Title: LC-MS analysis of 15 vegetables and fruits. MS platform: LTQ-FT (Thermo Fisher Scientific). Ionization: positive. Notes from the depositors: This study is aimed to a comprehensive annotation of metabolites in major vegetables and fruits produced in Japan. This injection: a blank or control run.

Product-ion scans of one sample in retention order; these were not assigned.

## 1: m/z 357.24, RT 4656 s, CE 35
339.19(999) 321.26(68) 245.34(58) 263.20(46) 315.64(35) 297.26(33) 325.35(31)

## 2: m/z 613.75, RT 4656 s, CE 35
306.35(999) 307.25(957) 595.47(819) 305.28(413) 415.21(347) 567.18(341) 551.69(282) 439.59(255) 572.00(251) 580.37(249) 352.92(245) 577.76(223) 337.28(197) 253.04(191)

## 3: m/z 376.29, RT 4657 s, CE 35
359.16(999) 341.27(665) 358.11(609) 327.08(410) 305.36(321) 340.61(193) 330.32(152) 312.91(130) 308.47(105) 250.22(91) 300.45(79) 331.16(74) 122.86(68) 345.28(61)

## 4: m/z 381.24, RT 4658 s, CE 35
363.23(999) 308.33(330) 337.45(91) 293.18(44) 323.32(43) 364.39(41)

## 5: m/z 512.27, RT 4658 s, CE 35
494.34(999) 316.79(600) 495.20(501) 463.66(411) 468.15(351) 485.25(292) 217.04(283) 418.16(249) 469.56(246) 476.11(241) 372.43(232) 466.35(220) 467.22(214) 266.15(211)

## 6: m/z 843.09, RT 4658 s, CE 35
824.64(999) 492.85(831) 773.21(825) 806.58(759) 739.60(749) 795.97(732) 480.96(729) 743.15(675) 455.18(519) 535.35(497) 700.93(475) 825.38(475) 784.89(422) 769.67(418)

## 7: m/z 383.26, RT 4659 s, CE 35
365.34(999) 341.78(256) 309.31(96) 295.16(84) 359.84(84) 337.14(50) 324.96(50) 308.55(46) 273.22(39) 364.64(39) 323.13(36) 327.26(35) 338.45(34) 366.37(31)

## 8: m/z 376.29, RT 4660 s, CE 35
359.03(999) 358.01(492) 341.40(310) 340.71(234) 327.30(194) 331.15(146) 238.10(117) 179.51(94) 277.24(84) 347.27(72) 335.01(70) 304.04(67) 208.91(65) 292.01(65)

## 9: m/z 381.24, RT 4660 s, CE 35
363.23(999) 308.39(282) 337.42(67) 335.11(51) 323.17(46) 381.35(43) 364.28(41) 307.26(38) 353.32(35) 345.19(30)

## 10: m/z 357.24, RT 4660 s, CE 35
339.19(999) 315.78(101) 245.12(81) 263.22(75) 321.14(43)

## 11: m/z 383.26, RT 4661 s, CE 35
365.22(999) 341.73(231) 309.36(113) 337.22(77) 310.33(66) 325.23(54) 366.40(43) 271.13(38) 241.11(38) 359.89(38) 175.15(34) 279.17(32) 237.21(32) 232.50(31)

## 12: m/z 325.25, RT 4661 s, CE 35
269.13(999) 307.13(432) 268.09(253) 247.10(135) 289.06(45) 154.93(34) 213.10(34) 267.06(34) 142.94(33) 171.05(32) 108.96(31) 122.92(31)

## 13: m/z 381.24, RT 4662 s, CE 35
363.20(999) 308.34(367) 337.30(65) 293.13(46) 364.20(45) 381.09(42) 322.83(33) 339.81(32)

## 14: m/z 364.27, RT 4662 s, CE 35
346.32(999) 347.19(558) 355.08(327) 135.01(203) 329.17(198) 294.13(175) 355.89(168) 147.13(154) 307.09(146) 352.52(145) 217.13(137) 332.91(136) 315.31(133) 328.29(131)

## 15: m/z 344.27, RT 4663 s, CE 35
326.17(999) 327.10(51) 308.20(34)

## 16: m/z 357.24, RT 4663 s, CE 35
339.29(999) 316.05(67) 321.21(66) 263.25(48) 245.14(36) 325.37(31) 208.97(30)

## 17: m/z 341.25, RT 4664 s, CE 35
325.21(999) 307.15(44)

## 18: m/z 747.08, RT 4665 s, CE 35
586.20(999) 728.64(908) 684.98(770) 729.29(724) 353.44(621) 560.35(564) 309.47(494) 659.87(454) 628.16(449) 492.30(412) 738.22(406) 358.74(386) 425.53(367) 416.16(340)

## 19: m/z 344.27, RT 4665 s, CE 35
326.18(999) 308.36(34)

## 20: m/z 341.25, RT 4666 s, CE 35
325.17(999) 307.23(45)

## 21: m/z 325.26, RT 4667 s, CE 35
269.14(999) 307.12(431) 268.11(244) 247.22(97) 213.06(44) 267.28(42) 156.98(42) 108.88(37) 279.02(36) 142.96(35) 209.16(33) 212.06(32) 225.20(30) 169.08(30)

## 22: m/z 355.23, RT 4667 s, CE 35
337.21(999) 313.73(398) 267.07(77) 331.20(45) 309.32(38) 314.45(34) 157.03(34) 319.14(32)

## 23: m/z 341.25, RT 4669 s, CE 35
325.19(999) 307.15(45)

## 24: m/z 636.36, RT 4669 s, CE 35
601.24(999) 309.50(67) 617.87(63) 618.79(38) 636.35(36) 401.18(30)

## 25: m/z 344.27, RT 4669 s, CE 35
326.20(999) 295.28(38) 308.22(38)

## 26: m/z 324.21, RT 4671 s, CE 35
268.09(999) 212.08(35)

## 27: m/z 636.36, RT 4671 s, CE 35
601.21(999) 601.87(45) 473.35(33)

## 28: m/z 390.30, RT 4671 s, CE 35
341.19(999) 359.16(142) 372.08(52)

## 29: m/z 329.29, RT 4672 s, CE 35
311.24(999) 252.89(421) 250.97(172) 287.66(164) 283.42(107) 255.16(87) 298.38(67) 297.15(66) 310.62(66) 201.15(56) 293.18(56) 226.85(52) 223.18(50) 187.05(50)

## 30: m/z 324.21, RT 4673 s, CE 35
268.12(999) 212.01(39)
